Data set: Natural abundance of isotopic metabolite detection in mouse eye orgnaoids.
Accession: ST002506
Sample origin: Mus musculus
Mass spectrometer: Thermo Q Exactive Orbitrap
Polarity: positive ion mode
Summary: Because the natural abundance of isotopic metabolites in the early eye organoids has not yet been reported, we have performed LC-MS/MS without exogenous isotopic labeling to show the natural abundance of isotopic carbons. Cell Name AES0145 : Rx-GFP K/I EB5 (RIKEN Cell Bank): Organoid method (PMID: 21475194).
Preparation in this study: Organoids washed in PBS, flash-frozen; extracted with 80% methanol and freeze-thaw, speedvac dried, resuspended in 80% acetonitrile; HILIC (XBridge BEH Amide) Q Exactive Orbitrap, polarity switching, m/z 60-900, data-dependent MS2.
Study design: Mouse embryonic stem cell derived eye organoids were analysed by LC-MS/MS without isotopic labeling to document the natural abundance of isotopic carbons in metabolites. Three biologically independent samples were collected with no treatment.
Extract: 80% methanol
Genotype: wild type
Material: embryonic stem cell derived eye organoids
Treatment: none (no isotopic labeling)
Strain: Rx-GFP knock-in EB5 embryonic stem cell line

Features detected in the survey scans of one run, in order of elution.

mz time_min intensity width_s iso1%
264.0626 8.94 9.8e4 24 -
155.0812 8.94 9.8e4 37 -
433.1653 8.94 9.3e4 13 -
141.0656 8.94 8.5e4 11 -
213.1602 8.94 8.2e4 29 -
138.0523 8.97 3.6e5 29 -
104.1106 8.97 3.0e5 23 -
116.0808 8.97 2.0e5 10 -
483.2285 8.97 1.1e5 6 -
390.1473 8.97 1.1e5 15 -
261.0692 8.97 1.0e5 21 -
126.0912 8.97 9.1e4 28 -
116.1036 8.99 3.4e5 8 -
170.1171 8.99 3.2e5 126 -
158.0808 8.99 2.5e5 26 -
104.1031 8.99 2.3e5 16 -
104.1114 8.99 1.6e5 26 -
136.0480 8.99 1.3e5 36 -
180.0865 8.99 1.2e5 26 -
192.1015 8.99 1.1e5 57 -
133.0687 8.99 1.0e5 42 -
193.1271 8.99 8.3e4 15 -
184.1328 9.02 4.9e5 202 -
159.1228 9.02 2.1e5 13 -
117.0766 9.02 2.0e5 10 -
180.0740 9.02 1.1e5 18 -
235.1531 9.02 1.1e5 76 -
135.0745 9.02 1.1e5 81 -
144.0928 9.02 1.0e5 32 -
117.0781 9.02 9.5e4 10 -
175.1438 9.02 9.3e4 21 -
78.0460 9.02 9.2e4 24 -
258.0820 9.02 8.8e4 24 -
162.1306 9.02 7.9e4 10 -
235.1744 9.02 7.5e4 28 -
142.0861 9.05 4.3e5 183 -
219.0261 9.05 2.2e5 32 -
116.0881 9.05 1.9e5 11 -
378.1233 9.05 1.5e5 16 -
362.1198 9.05 1.1e5 6 -
220.0425 9.05 9.4e4 15 -
129.1205 9.05 8.7e4 31 -
179.1175 9.05 7.6e4 15 -
113.0805 9.05 7.2e4 19 -
167.0549 9.05 6.8e4 10 -
263.0608 9.08 6.4e5 26 -
295.0601 9.08 3.8e5 11 -
269.0393 9.08 2.4e5 13 -
176.1468 9.08 1.7e5 97 -
206.1479 9.08 1.6e5 125 -
130.1242 9.08 1.5e5 136 -
291.0207 9.08 1.5e5 8 -
285.0129 9.08 1.3e5 10 -
223.1284 9.08 1.3e5 15 -
240.0889 9.08 1.2e5 21 -
230.1954 9.08 1.1e5 70 -
234.1429 9.08 1.0e5 36 -
265.0583 9.08 1.0e5 16 -
181.0968 9.08 9.6e4 37 -
306.9948 9.08 9.2e4 8 -
168.1019 9.08 8.5e4 23 -
133.1325 9.08 8.3e4 21 -
175.1073 9.08 8.0e4 13 -
185.1103 9.08 7.8e4 13 -
164.0665 9.08 6.8e4 19 -
172.1150 9.10 7.9e5 155 -
129.1118 9.10 7.9e5 170 -
185.1742 9.10 6.5e5 173 -
91.0857 9.10 3.4e5 107 -
207.1620 9.10 2.9e5 57 -
131.0913 9.10 2.4e5 8 -
235.1655 9.10 1.8e5 212 -
60.0559 9.10 1.2e5 18 -
115.1050 9.10 1.2e5 120 -
127.1050 9.10 9.3e4 8 -
168.0654 9.10 8.7e4 11 -
168.1485 9.10 7.8e4 28 -
124.0522 9.10 7.1e4 19 -
91.0946 9.13 7.2e5 6 -
267.0973 9.13 6.3e5 11 -
86.0600 9.13 6.1e5 155 -
127.0500 9.13 4.1e5 11 -
174.1413 9.13 2.1e5 219 -
289.0790 9.13 2.0e5 10 -
216.1799 9.13 1.1e5 96 -
120.0443 9.13 9.7e4 8 -
359.2643 9.13 9.1e4 10 -
204.1428 9.13 8.9e4 29 -
111.0553 9.13 8.5e4 27 -
137.0586 9.13 8.0e4 13 -
141.1384 9.16 8.9e4 28 -
184.0565 9.16 7.5e4 21 -
150.1123 9.18 7.0e5 13 -
172.1708 9.18 7.8e4 18 -
215.1387 9.21 3.4e5 15 -
151.0970 9.21 2.2e5 65 -
131.0913 9.21 2.2e5 10 -
224.0876 9.21 1.1e5 31 -
172.1524 9.21 9.4e4 15 -
118.1134 9.21 6.5e4 16 -
